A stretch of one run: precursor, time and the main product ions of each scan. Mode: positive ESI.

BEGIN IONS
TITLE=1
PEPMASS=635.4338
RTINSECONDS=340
635.435 100
633.419 19
337.095 5
END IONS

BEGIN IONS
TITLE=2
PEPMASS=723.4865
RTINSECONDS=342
723.486 100
721.472 20
END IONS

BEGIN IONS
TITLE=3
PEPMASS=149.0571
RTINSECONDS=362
105.031 100
77.036 28
149.057 17
106.034 9
95.047 4
78.040 2
81.032 2
END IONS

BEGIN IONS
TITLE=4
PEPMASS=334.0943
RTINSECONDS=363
149.057 100
105.031 83
160.989 49
178.999 30
197.010 16
150.061 8
106.035 5
249.041 5
161.991 4
215.021 3
77.036 3
267.052 3
180.003 2
147.981 2
205.015 1
164.981 1
END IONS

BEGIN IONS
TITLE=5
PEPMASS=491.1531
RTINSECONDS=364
149.057 100
334.094 82
105.031 68
475.105 47
160.988 28
371.078 23
476.111 19
179.000 13
249.042 12
267.052 12
150.060 10
335.098 10
197.010 8
106.034 6
372.081 6
285.064 5
353.067 4
77.037 4
END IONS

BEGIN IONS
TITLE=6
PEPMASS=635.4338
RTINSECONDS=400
635.434 100
573.399 14
454.352 9
154.083 7
574.396 6
633.410 4
632.403 4
END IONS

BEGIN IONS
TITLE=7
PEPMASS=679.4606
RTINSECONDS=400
679.464 100
337.102 11
365.134 9
617.411 9
676.452 6
366.128 5
616.406 5
677.448 4
END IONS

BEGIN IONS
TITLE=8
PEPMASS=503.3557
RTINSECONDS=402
441.315 100
503.354 91
442.318 24
371.163 7
443.327 5
END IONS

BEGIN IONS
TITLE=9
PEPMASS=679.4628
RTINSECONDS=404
679.462 100
617.422 13
618.436 5
337.100 4
365.133 4
676.410 2
371.156 2
366.144 2
677.454 2
638.488 2
309.163 2
END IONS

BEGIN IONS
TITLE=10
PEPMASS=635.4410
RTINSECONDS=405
635.437 100
573.400 42
337.204 37
319.193 34
574.400 16
355.216 14
339.156 11
320.198 8
338.206 7
365.135 5
356.219 5
142.940 3
594.460 3
633.422 3
373.220 2
340.163 2
366.133 2
END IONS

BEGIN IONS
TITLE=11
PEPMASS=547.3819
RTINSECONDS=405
547.382 100
485.343 24
486.349 10
545.355 3
487.358 2
365.140 2
106.048 2
123.081 2
506.407 2
457.196 2
163.071 2
189.108 1
END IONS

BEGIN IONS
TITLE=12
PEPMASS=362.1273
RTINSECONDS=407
105.031 100
163.073 70
160.989 25
243.098 22
178.999 20
197.012 11
106.035 8
164.077 5
161.992 4
244.099 2
77.037 2
277.068 2
341.071 2
199.016 1
323.056 1
180.006 1
283.031 1
END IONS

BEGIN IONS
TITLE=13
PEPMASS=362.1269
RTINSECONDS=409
105.031 100
163.073 86
243.098 31
160.989 17
164.075 14
106.033 12
178.998 8
197.007 4
77.036 4
340.189 3
215.021 3
END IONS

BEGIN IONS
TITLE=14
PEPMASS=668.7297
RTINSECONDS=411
668.729 100
371.163 33
666.421 7
667.056 6
372.166 6
666.912 6
625.034 4
365.138 4
366.139 4
133.084 3
666.722 3
451.238 3
495.259 2
665.453 2
144.076 2
373.157 2
177.111 2
166.089 2
END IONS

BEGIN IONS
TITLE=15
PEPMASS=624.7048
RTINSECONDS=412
622.033 100
624.702 24
623.036 18
540.008 12
477.991 4
558.019 4
475.997 4
393.973 3
455.989 3
622.396 2
413.979 2
541.012 2
622.698 2
331.954 2
415.974 1
351.961 1
622.899 1
289.944 1
END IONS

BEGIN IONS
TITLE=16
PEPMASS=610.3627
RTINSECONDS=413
610.362 100
608.358 8
608.019 7
608.688 4
607.434 4
133.084 3
451.235 2
89.058 2
144.075 2
177.112 2
495.258 1
407.201 1
595.349 1
247.203 1
121.063 1
578.375 1
566.004 1
291.232 1
END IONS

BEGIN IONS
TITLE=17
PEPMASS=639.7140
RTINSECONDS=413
639.711 100
343.223 17
337.209 7
319.193 6
133.083 5
637.699 5
320.198 5
595.356 4
177.110 4
637.380 3
344.227 3
595.688 3
638.042 2
89.058 2
247.207 2
407.207 2
323.195 2
338.209 2
END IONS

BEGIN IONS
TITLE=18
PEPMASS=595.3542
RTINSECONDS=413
595.350 100
593.343 8
593.681 6
133.085 4
407.206 2
177.111 2
89.058 2
247.204 2
451.230 1
551.655 1
592.412 1
495.261 1
121.063 1
144.075 1
551.310 1
271.152 1
277.094 1
146.094 1
END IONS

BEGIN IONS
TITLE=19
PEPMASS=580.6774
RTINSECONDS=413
580.675 100
578.367 17
578.869 12
578.670 10
579.005 5
133.084 4
177.111 3
89.058 3
451.233 2
121.063 2
144.076 2
407.202 2
247.202 1
551.299 1
87.043 1
463.250 1
166.087 1
233.067 1
END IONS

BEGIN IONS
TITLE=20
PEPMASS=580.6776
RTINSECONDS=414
580.676 100
578.370 22
578.870 16
578.671 10
579.004 7
133.086 4
89.058 4
144.076 3
451.231 3
495.259 2
177.111 2
121.063 2
291.231 2
536.646 2
407.206 1
363.182 1
551.316 1
247.206 1
END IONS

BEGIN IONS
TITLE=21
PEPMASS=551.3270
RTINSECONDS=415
551.325 100
549.318 13
549.653 10
133.084 4
451.231 3
89.058 3
407.203 2
247.206 2
177.111 2
144.077 2
121.063 2
271.153 2
199.093 2
233.072 1
363.179 1
71.085 1
495.261 1
548.389 1
END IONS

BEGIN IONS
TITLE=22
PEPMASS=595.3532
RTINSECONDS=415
595.353 100
593.680 8
133.085 7
593.346 6
551.325 4
551.661 4
89.058 3
551.992 2
407.204 2
177.112 2
337.204 2
145.015 2
233.072 2
102.064 2
247.203 1
166.087 1
562.348 1
592.358 1
END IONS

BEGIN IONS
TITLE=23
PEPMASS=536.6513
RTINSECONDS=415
536.649 100
534.340 46
534.843 28
534.641 13
534.977 13
133.085 7
89.058 5
451.236 4
121.062 3
177.111 3
247.206 2
144.076 2
407.209 2
166.089 2
495.264 2
463.255 2
155.066 1
331.173 1
END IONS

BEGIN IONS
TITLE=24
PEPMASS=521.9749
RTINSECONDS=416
521.973 100
519.967 23
519.380 21
520.302 17
89.059 6
490.317 6
518.379 5
121.063 4
451.236 4
133.084 4
271.151 4
407.206 3
247.205 3
520.391 3
166.090 3
507.284 3
419.229 3
233.070 3
END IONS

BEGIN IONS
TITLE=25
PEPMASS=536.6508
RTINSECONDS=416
536.650 100
534.341 56
534.843 38
534.643 17
534.977 10
89.059 6
133.084 6
177.109 5
495.264 3
121.063 3
451.230 3
247.205 3
507.280 3
331.177 2
375.203 2
124.078 2
407.209 2
147.078 2
END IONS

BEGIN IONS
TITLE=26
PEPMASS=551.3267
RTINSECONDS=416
551.324 100
549.650 12
549.322 12
89.059 6
133.085 4
287.152 3
495.259 3
548.346 3
177.114 3
233.063 2
139.075 2
155.064 2
188.099 2
530.583 2
361.183 2
451.226 2
277.096 2
71.084 2
END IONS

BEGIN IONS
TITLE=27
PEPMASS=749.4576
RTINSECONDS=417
749.456 100
133.085 3
144.076 1
746.950 1
291.231 1
177.112 1
247.207 1
89.059 1
746.447 1
121.064 1
248.208 1
407.208 1
683.421 1
155.097 1
683.917 1
146.093 1
END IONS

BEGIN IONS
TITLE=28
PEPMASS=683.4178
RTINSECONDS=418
683.416 100
680.403 2
89.059 1
133.085 1
680.904 1
247.206 1
177.110 1
681.406 1
291.234 1
END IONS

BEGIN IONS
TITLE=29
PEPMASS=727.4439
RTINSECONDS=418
727.442 100
133.084 3
661.401 2
177.110 2
89.059 2
724.436 1
247.208 1
661.903 1
144.074 1
343.222 1
291.233 1
724.933 1
121.062 1
662.394 1
723.906 1
669.881 1
725.451 1
END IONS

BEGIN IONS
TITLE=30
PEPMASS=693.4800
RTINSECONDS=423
693.480 100
661.400 1
690.402 1
691.407 1
END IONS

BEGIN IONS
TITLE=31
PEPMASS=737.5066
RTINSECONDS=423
737.507 100
735.451 1
END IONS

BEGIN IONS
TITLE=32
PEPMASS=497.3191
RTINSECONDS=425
497.317 100
89.057 5
133.084 3
494.311 3
433.194 2
495.304 2
494.814 2
233.065 2
397.171 2
177.111 2
189.041 1
85.100 1
END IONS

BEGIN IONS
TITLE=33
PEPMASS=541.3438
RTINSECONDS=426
541.345 100
133.083 6
89.058 4
538.837 2
134.087 2
177.107 2
538.334 1
539.341 1
117.089 1
85.099 1
539.443 1
419.225 1
END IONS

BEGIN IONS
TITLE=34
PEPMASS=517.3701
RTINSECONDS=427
517.370 100
516.322 1
END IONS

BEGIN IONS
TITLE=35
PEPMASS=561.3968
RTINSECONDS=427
561.397 100
560.352 1
560.852 1
END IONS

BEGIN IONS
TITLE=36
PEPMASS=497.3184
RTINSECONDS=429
497.318 100
494.308 4
89.057 3
494.812 3
495.309 1
133.082 1
379.160 1
415.183 1
397.169 1
433.188 1
177.109 1
85.098 1
233.069 1
END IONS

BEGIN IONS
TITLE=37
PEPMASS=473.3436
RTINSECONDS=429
473.343 100
133.082 1
89.057 1
END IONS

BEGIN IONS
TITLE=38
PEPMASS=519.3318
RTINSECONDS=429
519.331 100
517.370 91
516.825 2
516.324 2
89.057 1
133.083 1
END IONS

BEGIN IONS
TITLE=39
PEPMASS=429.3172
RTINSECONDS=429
429.317 100
89.057 1
END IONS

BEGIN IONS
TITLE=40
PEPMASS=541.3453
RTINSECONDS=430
541.344 100
538.835 2
538.333 2
133.082 1
89.057 1
539.333 1
177.107 1
END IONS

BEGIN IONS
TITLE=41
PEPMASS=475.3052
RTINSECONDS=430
475.304 100
473.344 89
472.796 5
472.295 5
133.082 2
89.057 2
END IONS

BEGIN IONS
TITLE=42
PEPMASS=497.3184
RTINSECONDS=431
497.318 100
494.309 3
494.813 2
133.082 2
89.057 1
495.317 1
177.110 1
379.161 1
END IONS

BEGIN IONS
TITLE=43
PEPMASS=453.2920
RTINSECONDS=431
453.292 100
450.280 5
450.784 4
133.083 3
451.289 1
177.107 1
89.060 1
189.037 1
233.067 1
353.198 1
END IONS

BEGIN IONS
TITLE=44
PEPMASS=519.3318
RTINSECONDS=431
519.331 100
517.370 34
516.321 3
516.824 2
133.082 1
89.057 1
177.111 1
END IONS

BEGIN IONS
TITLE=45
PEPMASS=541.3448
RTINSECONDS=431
541.344 100
538.333 2
538.837 2
133.083 1
539.342 1
89.056 1
END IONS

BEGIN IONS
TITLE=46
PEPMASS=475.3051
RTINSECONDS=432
475.304 100
473.343 29
472.295 5
472.795 4
89.058 2
133.084 2
177.111 1
277.093 1
207.051 1
END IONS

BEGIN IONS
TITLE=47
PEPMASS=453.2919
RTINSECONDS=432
453.291 100
450.785 7
450.283 6
89.057 2
133.085 1
451.282 1
451.785 1
177.108 1
233.068 1
251.077 1
275.111 1
428.778 1
277.096 1
409.174 1
321.119 1
428.269 1
END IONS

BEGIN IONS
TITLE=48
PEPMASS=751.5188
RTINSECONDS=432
751.518 100
END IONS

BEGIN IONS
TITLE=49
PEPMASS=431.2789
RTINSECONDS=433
431.277 100
429.317 62
428.770 16
428.265 7
89.058 6
429.268 5
133.084 5
233.067 3
189.040 3
406.765 2
145.015 2
277.095 2
85.098 1
251.074 1
406.256 1
87.040 1
80.053 1
371.207 1
END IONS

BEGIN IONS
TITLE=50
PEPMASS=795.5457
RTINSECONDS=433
795.546 100
END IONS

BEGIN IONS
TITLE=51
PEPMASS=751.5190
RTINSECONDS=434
751.519 100
END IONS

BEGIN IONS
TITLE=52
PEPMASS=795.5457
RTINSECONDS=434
795.545 100
END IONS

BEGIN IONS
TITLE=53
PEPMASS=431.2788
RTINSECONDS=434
431.278 100
429.315 20
428.772 16
428.272 10
133.083 6
89.058 6
429.272 5
277.093 3
189.042 3
429.776 2
102.066 2
233.065 2
80.053 2
406.757 2
71.084 2
287.145 2
251.077 1
87.040 1
END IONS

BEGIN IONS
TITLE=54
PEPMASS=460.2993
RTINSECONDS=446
460.300 100
457.312 68
458.313 31
457.792 9
399.304 6
343.220 5
283.196 5
89.057 5
133.081 5
371.240 4
415.269 4
END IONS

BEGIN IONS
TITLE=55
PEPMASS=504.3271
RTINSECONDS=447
504.325 100
501.339 42
501.373 37
502.343 28
502.377 18
501.257 14
502.264 8
445.198 8
459.300 6
89.055 4
133.083 4
501.817 4
389.134 3
464.209 3
415.272 3
END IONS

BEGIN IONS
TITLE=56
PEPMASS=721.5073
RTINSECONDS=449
721.508 100
719.469 1
663.465 1
END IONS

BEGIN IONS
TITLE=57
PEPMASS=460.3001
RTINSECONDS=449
460.298 100
457.315 62
458.316 30
433.282 6
399.308 5
457.820 5
133.099 4
END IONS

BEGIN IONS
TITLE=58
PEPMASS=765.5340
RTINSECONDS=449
765.534 100
707.491 1
763.496 1
END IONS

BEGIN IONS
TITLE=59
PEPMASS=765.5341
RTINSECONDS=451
765.535 100
445.230 1
END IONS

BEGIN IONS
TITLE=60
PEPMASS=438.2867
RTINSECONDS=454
438.286 100
133.085 34
160.988 30
END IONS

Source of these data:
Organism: Homo sapiens
Mass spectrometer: maXis
Study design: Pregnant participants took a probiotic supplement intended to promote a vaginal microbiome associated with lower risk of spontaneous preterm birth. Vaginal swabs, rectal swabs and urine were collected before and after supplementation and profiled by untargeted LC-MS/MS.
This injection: method: C18 RP-UHPLC, positive, Bruker maXis Impact; treatment: before probiotic supplement; clinical group: pregnant; material: vaginal swab
Study: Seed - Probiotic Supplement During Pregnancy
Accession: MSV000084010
